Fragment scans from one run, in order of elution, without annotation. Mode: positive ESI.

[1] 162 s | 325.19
[292.152,6] [293.165,100] [294.168,12] [325.191,12]

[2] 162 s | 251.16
[57.071,3] [71.086,2] [91.058,2] [95.086,2] [166.130,2] [187.201,2] [190.141,2] [251.162,100]

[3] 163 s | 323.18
[63.896,29] [70.066,14] [73.986,2] [81.070,2] [166.086,2] [248.108,2] [249.140,8] [263.155,4] [291.149,100] [292.152,16] [323.176,15]

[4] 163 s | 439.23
[73.104,4] [114.092,22] [277.178,6] [369.189,8] [439.230,100]

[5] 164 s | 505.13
[114.092,13] [117.033,3] [140.039,2] [145.028,69] [146.031,3] [177.054,100] [178.058,8] [181.049,4] [194.968,3] [228.161,2]

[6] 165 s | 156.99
[53.940,10] [64.897,3] [72.937,4] [74.938,22] [78.997,13] [82.065,3] [92.948,8] [97.008,31] [106.992,77] [110.071,6] [113.963,4] [114.966,3] [115.964,75] [125.002,100] [126.955,14] [133.950,7] [133.974,15] [144.965,4]

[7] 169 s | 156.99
[53.940,8] [72.938,4] [74.938,23] [78.997,12] [82.065,3] [92.948,8] [97.008,30] [106.992,76] [110.071,6] [113.964,5] [114.967,4] [115.964,80] [125.002,100] [126.955,10] [133.950,7] [133.974,17] [144.965,4] [151.960,2]

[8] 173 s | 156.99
[53.940,8] [61.011,2] [72.938,5] [74.938,25] [78.997,14] [92.948,9] [97.008,30] [106.992,77] [110.071,6] [113.964,4] [114.967,4] [115.964,85] [125.002,100] [126.955,13] [133.950,6] [133.974,19] [144.966,5] [151.960,3]

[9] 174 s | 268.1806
[64.896,3] [74.097,100] [75.100,2] [175.122,11] [195.091,50] [196.094,3] [268.180,14]

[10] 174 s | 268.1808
[74.097,100] [75.100,7] [175.123,12] [176.126,4] [195.091,44] [196.095,13] [268.180,12]

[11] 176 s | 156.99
[53.940,8] [61.011,3] [72.938,6] [74.938,28] [78.997,12] [92.948,9] [97.008,27] [106.992,75] [110.071,7] [113.964,4] [114.967,4] [115.964,95] [125.002,100] [126.955,12] [133.950,7] [133.974,21] [144.966,4] [151.960,3]

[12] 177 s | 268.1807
[57.078,1] [74.097,100] [75.100,2] [81.070,2] [93.070,1] [125.008,1] [125.933,1] [175.122,13] [185.132,2] [195.091,46] [196.095,2] [220.884,3] [268.182,14]

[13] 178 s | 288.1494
[92.050,2] [94.065,10] [195.091,100] [196.095,7] [288.149,65]

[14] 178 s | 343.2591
[69.070,2] [71.086,1] [98.097,13] [113.108,2] [114.091,100] [115.075,2] [115.095,3] [132.102,7] [182.153,2] [211.180,2] [227.175,6] [228.159,24] [245.186,8] [260.138,1]

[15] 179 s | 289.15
[92.050,3] [94.065,10] [95.068,1] [195.091,100] [196.095,22] [289.152,21]

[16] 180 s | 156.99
[53.940,9] [72.937,5] [74.938,26] [78.997,14] [88.953,3] [92.948,9] [97.008,31] [105.955,3] [106.992,75] [110.071,7] [113.964,5] [114.966,4] [115.964,84] [125.002,100] [126.955,12] [133.950,7] [133.974,17] [144.966,4]

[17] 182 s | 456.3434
[69.070,2] [96.081,2] [113.108,2] [114.091,100] [115.095,2] [132.102,3] [187.840,2] [209.165,4] [211.180,3] [227.175,8] [228.159,34] [245.185,13] [322.249,2] [341.243,12] [358.270,6] [377.141,2]

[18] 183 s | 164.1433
[55.935,7] [72.937,13] [74.953,1] [81.070,1] [84.960,6] [90.948,5] [93.070,1] [105.935,3] [107.085,3] [113.964,41] [118.942,1] [119.085,1] [123.954,1] [131.974,12] [135.945,3] [140.973,3] [147.080,1] [164.143,100]

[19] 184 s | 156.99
[53.940,9] [72.938,6] [74.938,29] [78.997,13] [88.953,3] [92.948,10] [97.008,29] [106.992,71] [110.071,6] [113.964,4] [114.965,4] [115.964,100] [125.002,100] [126.955,10] [133.950,6] [133.974,23] [144.966,3] [151.960,4]

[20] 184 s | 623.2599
[106.065,3] [108.081,4] [124.076,9] [132.980,2] [165.054,100] [166.058,4] [193.174,2] [204.101,3] [216.102,2] [230.117,4] [246.112,2] [258.112,24] [275.115,3] [288.121,5] [318.132,10] [321.124,3] [341.075,2] [381.180,3]

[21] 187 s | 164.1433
[55.935,10] [71.930,2] [72.938,13] [84.960,4] [90.948,9] [93.070,2] [100.024,2] [105.935,2] [107.086,3] [113.964,51] [119.085,1] [121.101,2] [123.044,2] [123.955,2] [131.974,12] [135.945,1] [140.972,4] [164.143,100]

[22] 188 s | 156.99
[53.940,7] [72.937,5] [74.938,28] [78.997,14] [82.065,2] [92.948,11] [97.008,30] [106.992,73] [110.071,6] [113.964,4] [114.965,4] [115.964,100] [125.002,95] [126.955,11] [133.950,5] [133.974,20] [144.966,5] [151.960,3]

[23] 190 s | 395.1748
[57.070,1] [85.065,1] [96.081,1] [98.097,100] [99.100,4] [182.154,15] [294.090,2] [311.117,56] [312.119,6] [395.173,3]

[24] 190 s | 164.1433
[55.935,9] [64.012,12] [72.938,11] [81.070,1] [84.960,4] [90.948,9] [93.070,2] [100.024,3] [105.935,3] [107.086,1] [113.964,48] [119.085,3] [120.102,2] [121.101,1] [131.974,12] [135.945,3] [140.972,3] [164.143,100]

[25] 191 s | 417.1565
[98.096,18] [167.070,4] [182.154,4] [236.008,3] [279.901,2] [309.693,3] [401.215,3] [417.156,100]

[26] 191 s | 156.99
[53.940,8] [64.007,5] [72.937,6] [74.938,30] [78.997,12] [92.948,10] [97.008,29] [106.992,72] [110.071,5] [113.964,4] [114.966,4] [115.964,100] [125.002,96] [126.955,11] [133.950,6] [133.974,22] [144.965,4] [151.960,3]

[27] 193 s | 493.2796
[61.029,4] [69.034,24] [81.034,6] [81.070,4] [85.029,48] [87.044,6] [95.085,4] [97.028,17] [97.065,100] [109.029,4] [109.065,66] [123.080,6] [127.039,22] [143.085,4] [145.049,7] [157.102,5] [159.117,5] [331.227,14]

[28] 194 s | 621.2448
[105.070,7] [108.081,4] [181.050,7] [190.086,3] [195.065,100] [196.068,6] [216.101,2] [257.092,6] [274.107,2] [349.156,2] [366.158,2] [377.148,2] [378.157,2] [380.149,8] [381.157,6] [409.176,60] [410.178,7] [621.243,36]

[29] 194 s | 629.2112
[56.011,2] [64.012,22] [183.125,1] [197.102,2] [225.041,2] [301.136,2] [334.807,2] [417.144,2] [418.150,2] [614.190,2] [629.210,100]

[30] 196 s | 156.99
[53.940,8] [72.938,5] [74.938,32] [78.997,13] [82.065,2] [92.948,12] [97.008,29] [106.992,70] [110.071,5] [113.964,5] [114.966,4] [115.964,100] [116.972,2] [125.002,95] [126.955,12] [133.950,6] [133.974,21] [144.966,4]

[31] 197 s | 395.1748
[57.070,2] [85.065,2] [96.081,2] [98.097,100] [99.100,3] [182.154,17] [214.027,2] [294.090,2] [311.117,57] [312.119,5] [395.174,2]

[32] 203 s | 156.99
[53.940,6] [72.938,5] [73.938,2] [74.938,30] [78.997,10] [84.081,2] [92.948,9] [97.008,21] [106.992,57] [110.071,5] [113.964,5] [114.965,4] [115.964,100] [125.002,71] [126.955,9] [133.950,5] [133.974,22] [144.966,3]

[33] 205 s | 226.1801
[55.055,22] [57.070,21] [67.055,27] [69.070,39] [81.070,75] [83.086,74] [93.070,27] [95.086,62] [97.065,17] [97.101,51] [107.086,35] [111.081,21] [114.091,18] [121.101,40] [163.148,53] [180.174,100] [181.159,17] [226.179,30]

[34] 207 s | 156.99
[53.940,7] [72.938,5] [74.938,30] [78.997,10] [84.081,2] [92.948,12] [97.008,25] [106.992,62] [110.071,5] [113.964,4] [114.966,3] [115.964,100] [125.002,81] [126.955,9] [133.950,5] [133.974,22] [144.965,3] [151.960,2]

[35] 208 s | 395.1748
[57.071,1] [64.896,4] [64.900,2] [96.081,2] [98.097,100] [99.100,4] [182.154,16] [294.091,1] [311.116,52] [312.118,4] [395.173,2]

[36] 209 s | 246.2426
[57.070,2] [65.039,4] [65.043,2] [70.066,4] [85.101,1] [88.076,11] [95.085,1] [102.091,2] [106.086,9] [134.114,1] [183.924,1] [198.846,1] [223.918,1] [226.893,1] [227.175,1] [228.232,9] [246.242,100]

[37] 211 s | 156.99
[53.940,6] [72.938,4] [74.938,30] [78.997,11] [92.948,10] [97.008,25] [106.992,61] [110.071,6] [113.963,4] [114.966,3] [115.964,100] [116.972,2] [125.002,81] [126.955,10] [133.950,5] [133.974,18] [144.966,3] [151.960,2]

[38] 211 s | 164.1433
[55.935,7] [72.938,16] [81.070,1] [84.960,3] [90.948,9] [100.024,3] [105.935,2] [107.085,3] [107.950,1] [113.964,54] [118.942,3] [121.101,1] [123.080,2] [123.954,1] [131.974,14] [135.945,1] [140.972,1] [164.143,100]

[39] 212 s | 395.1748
[57.070,2] [64.896,5] [96.081,2] [98.097,100] [99.100,2] [182.154,17] [293.104,1] [294.090,2] [311.117,59] [312.120,6] [329.194,1] [395.172,2]

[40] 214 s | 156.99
[53.940,6] [72.938,4] [73.938,2] [74.938,29] [78.997,11] [92.948,10] [97.008,21] [106.992,57] [110.071,5] [113.964,4] [114.966,3] [115.964,100] [125.002,74] [126.955,10] [133.950,5] [133.974,21] [144.966,3] [151.960,2]

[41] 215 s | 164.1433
[55.935,6] [72.938,16] [84.960,2] [90.948,7] [95.086,1] [100.024,3] [105.935,1] [107.085,1] [113.964,56] [120.102,1] [123.954,1] [125.961,1] [131.974,16] [135.945,1] [137.096,1] [140.972,3] [147.080,1] [164.143,100]

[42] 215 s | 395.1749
[57.070,1] [64.897,5] [96.081,2] [98.097,100] [99.100,4] [182.154,15] [183.157,1] [294.091,1] [311.117,55] [312.118,5] [395.174,1]

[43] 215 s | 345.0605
[239.743,3] [285.040,9] [301.035,6] [313.033,100] [314.039,11] [315.013,6] [327.252,3] [330.000,5] [330.036,92] [331.043,3] [345.060,66]

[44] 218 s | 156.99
[53.940,5] [72.938,3] [73.938,2] [74.938,31] [78.997,10] [92.948,10] [97.008,23] [106.992,62] [110.071,5] [113.964,4] [114.967,3] [115.964,100] [125.002,80] [126.955,7] [133.950,4] [133.974,21] [144.965,3] [151.960,2]

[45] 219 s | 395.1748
[64.895,4] [96.081,4] [98.097,100] [99.100,2] [182.154,19] [294.088,1] [311.117,56] [312.119,4] [329.198,1] [395.174,4]

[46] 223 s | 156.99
[53.940,6] [72.938,4] [74.938,31] [78.997,11] [82.066,2] [92.948,10] [97.008,22] [106.992,56] [110.071,5] [113.964,4] [114.966,3] [115.964,100] [125.002,79] [126.955,8] [133.950,4] [133.975,22] [144.966,3] [151.960,2]

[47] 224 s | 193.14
[72.045,4] [91.054,1] [100.076,7] [109.065,2] [119.049,100] [120.053,17] [193.142,12]

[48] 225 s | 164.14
[55.935,6] [72.938,13] [84.960,1] [90.948,8] [93.070,2] [95.049,3] [100.024,3] [105.070,2] [107.085,6] [113.964,64] [118.942,1] [121.101,3] [123.955,2] [131.974,14] [133.028,5] [135.044,4] [140.972,3] [164.143,100]

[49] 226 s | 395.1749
[57.070,2] [85.065,1] [98.097,100] [99.100,4] [182.154,17] [214.027,1] [311.116,55] [312.120,5] [395.173,2]

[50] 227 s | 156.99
[53.940,6] [64.897,2] [72.937,5] [74.938,31] [78.997,10] [92.948,9] [97.008,23] [106.992,56] [110.071,4] [113.964,4] [114.966,3] [115.964,100] [116.972,2] [125.002,75] [126.955,8] [133.950,4] [133.974,19] [144.966,3]

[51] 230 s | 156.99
[53.940,4] [72.938,4] [73.938,2] [74.938,29] [78.997,10] [92.948,11] [97.008,19] [106.992,50] [110.071,4] [113.964,3] [114.965,2] [115.964,100] [116.973,2] [125.002,66] [126.955,7] [133.950,4] [133.974,20] [144.966,3]

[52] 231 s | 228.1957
[55.055,18] [57.070,4] [67.055,35] [69.070,16] [81.070,36] [83.086,40] [85.065,5] [93.070,9] [95.086,100] [97.065,4] [97.101,25] [109.101,62] [119.086,13] [123.117,10] [133.101,13] [147.116,8] [175.148,23] [212.065,13]

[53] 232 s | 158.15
[55.935,54] [57.070,11] [72.938,7] [78.997,13] [88.969,9] [90.948,12] [97.008,25] [102.091,45] [106.992,70] [107.951,9] [114.971,9] [117.959,23] [125.002,82] [128.951,62] [135.945,30] [146.961,19] [153.956,13] [158.154,100]

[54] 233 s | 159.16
[55.935,85] [57.071,26] [72.938,13] [76.933,13] [88.969,12] [90.948,20] [102.092,100] [103.095,9] [107.951,16] [114.972,13] [117.960,38] [125.002,10] [125.961,11] [128.951,98] [135.945,49] [146.961,35] [153.956,19] [159.157,37]

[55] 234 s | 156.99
[53.940,6] [57.070,16] [64.014,3] [72.938,4] [74.938,29] [78.997,8] [92.948,9] [97.008,20] [102.091,64] [106.992,48] [110.071,4] [113.964,3] [114.967,3] [115.964,100] [125.002,66] [126.955,8] [133.950,3] [133.974,20]

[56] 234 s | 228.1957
[55.055,20] [67.055,31] [69.070,21] [81.070,39] [83.086,42] [85.065,5] [93.070,9] [95.086,100] [97.065,6] [97.101,23] [109.101,61] [111.081,6] [119.085,12] [123.117,8] [133.101,17] [137.096,7] [147.117,6] [175.148,19]

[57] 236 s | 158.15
[55.935,66] [57.070,10] [72.938,11] [78.997,18] [88.969,11] [90.948,14] [97.008,32] [102.091,37] [106.992,95] [107.950,13] [114.971,11] [117.959,27] [125.002,100] [128.951,86] [135.945,45] [146.961,24] [153.956,15] [158.154,90]

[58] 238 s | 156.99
[53.940,4] [64.014,2] [72.938,3] [74.938,30] [78.997,9] [92.948,10] [97.008,19] [102.091,8] [106.992,49] [110.071,4] [113.964,3] [114.965,3] [115.964,100] [125.002,66] [126.955,6] [133.950,4] [133.974,20] [144.966,2]

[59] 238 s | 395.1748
[57.070,1] [85.065,2] [98.097,100] [99.100,4] [182.154,16] [293.106,1] [294.090,2] [311.117,56] [312.119,6] [395.170,4]

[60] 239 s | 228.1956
[55.055,11] [57.070,9] [67.055,39] [69.070,25] [81.070,53] [83.086,43] [95.086,100] [97.101,9] [109.101,69] [111.080,8] [119.085,11] [123.117,8] [128.951,7] [133.101,12] [147.116,6] [175.149,12] [210.185,9] [224.100,6]

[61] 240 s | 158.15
[55.935,61] [72.938,9] [78.997,15] [88.969,10] [90.948,13] [97.008,30] [102.091,14] [106.992,77] [107.950,12] [114.972,9] [117.959,24] [125.002,100] [125.961,7] [128.951,73] [135.945,38] [146.961,25] [153.956,15] [158.154,28]

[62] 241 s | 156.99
[53.940,4] [64.012,3] [72.938,4] [74.938,30] [78.997,7] [92.948,10] [97.008,18] [102.091,3] [106.992,44] [110.071,4] [113.964,4] [114.967,3] [115.964,100] [116.973,2] [125.002,55] [126.955,6] [133.950,3] [133.974,19]

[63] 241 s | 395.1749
[63.962,8] [63.966,5] [96.081,2] [98.097,100] [99.100,2] [182.154,16] [183.158,1] [293.108,1] [294.089,3] [309.123,1] [311.116,52] [312.119,5] [395.174,1]

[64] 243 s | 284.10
[233.899,3] [239.070,7] [240.074,2] [267.065,2] [268.072,57] [269.076,19] [284.099,100]

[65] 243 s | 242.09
[165.069,6] [183.080,34] [190.873,4] [197.096,24] [199.075,29] [208.883,19] [209.060,3] [210.067,9] [211.075,100] [212.083,17] [215.106,5] [218.867,3] [225.090,35] [227.070,33] [228.077,22] [231.899,7] [236.878,8] [242.093,78]

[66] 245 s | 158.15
[55.935,60] [72.938,9] [76.933,12] [78.997,13] [88.969,11] [90.948,14] [97.008,32] [106.992,78] [107.950,11] [114.972,9] [117.959,35] [125.002,100] [125.961,8] [128.951,74] [135.945,36] [146.961,25] [153.956,16] [158.154,17]

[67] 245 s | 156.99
[53.940,4] [64.016,3] [72.938,4] [74.938,29] [78.997,8] [92.948,11] [97.008,19] [102.091,3] [106.992,48] [110.071,4] [113.964,4] [114.966,4] [115.964,100] [116.973,2] [125.002,66] [126.955,6] [133.950,3] [133.974,22]

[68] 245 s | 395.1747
[57.070,1] [85.065,1] [96.081,2] [98.097,100] [99.100,2] [182.154,16] [294.091,1] [311.117,51] [312.120,5] [395.174,3]

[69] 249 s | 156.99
[53.940,3] [72.938,3] [74.938,29] [78.997,7] [92.948,10] [97.008,14] [102.092,2] [106.992,41] [110.071,4] [113.964,3] [114.967,3] [115.964,100] [116.972,2] [125.002,54] [126.955,5] [133.950,3] [133.975,21] [144.966,2]

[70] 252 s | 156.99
[53.940,3] [72.938,3] [74.938,30] [78.997,8] [92.948,10] [97.008,18] [106.992,44] [110.071,4] [113.964,3] [114.966,3] [115.964,100] [116.973,2] [125.002,63] [126.955,6] [130.009,2] [133.950,3] [133.974,21] [144.966,2]

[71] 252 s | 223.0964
[62.019,20] [93.070,4] [109.101,3] [114.948,3] [132.959,4] [137.964,9] [149.023,100] [150.027,7] [153.959,3] [155.975,57] [156.982,19] [159.946,11] [165.055,7] [174.993,4] [177.055,6] [177.956,40] [200.973,13] [205.160,3]

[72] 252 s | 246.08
[56.965,100] [72.938,9] [81.034,8] [150.983,8] [165.970,7] [166.979,13] [178.979,25] [182.973,10] [183.924,9] [194.974,8] [197.012,37] [201.127,24] [215.023,7] [223.005,30] [223.918,8] [235.894,7] [241.001,21] [246.082,9]

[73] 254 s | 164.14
[55.935,5] [72.938,17] [81.070,3] [90.948,10] [92.026,5] [100.024,3] [104.026,3] [107.085,4] [113.964,71] [116.972,12] [121.005,3] [121.028,3] [131.974,23] [133.953,2] [138.031,3] [140.972,2] [141.000,5] [164.143,100]

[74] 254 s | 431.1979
[119.060,1] [195.091,10] [220.087,100] [221.090,10] [237.113,21] [238.117,2] [313.144,59] [314.146,7] [431.197,90]

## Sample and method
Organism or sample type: Euphorbiaceae
Mass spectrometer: Q-Exactive Plus
Study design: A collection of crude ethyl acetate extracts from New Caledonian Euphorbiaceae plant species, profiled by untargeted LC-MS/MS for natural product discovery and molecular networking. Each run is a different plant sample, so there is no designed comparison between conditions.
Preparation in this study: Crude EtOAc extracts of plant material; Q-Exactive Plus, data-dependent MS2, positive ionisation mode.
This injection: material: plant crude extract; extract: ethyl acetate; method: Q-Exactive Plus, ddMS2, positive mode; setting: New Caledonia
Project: New Caledonian Euphorbiaceae part1
MassIVE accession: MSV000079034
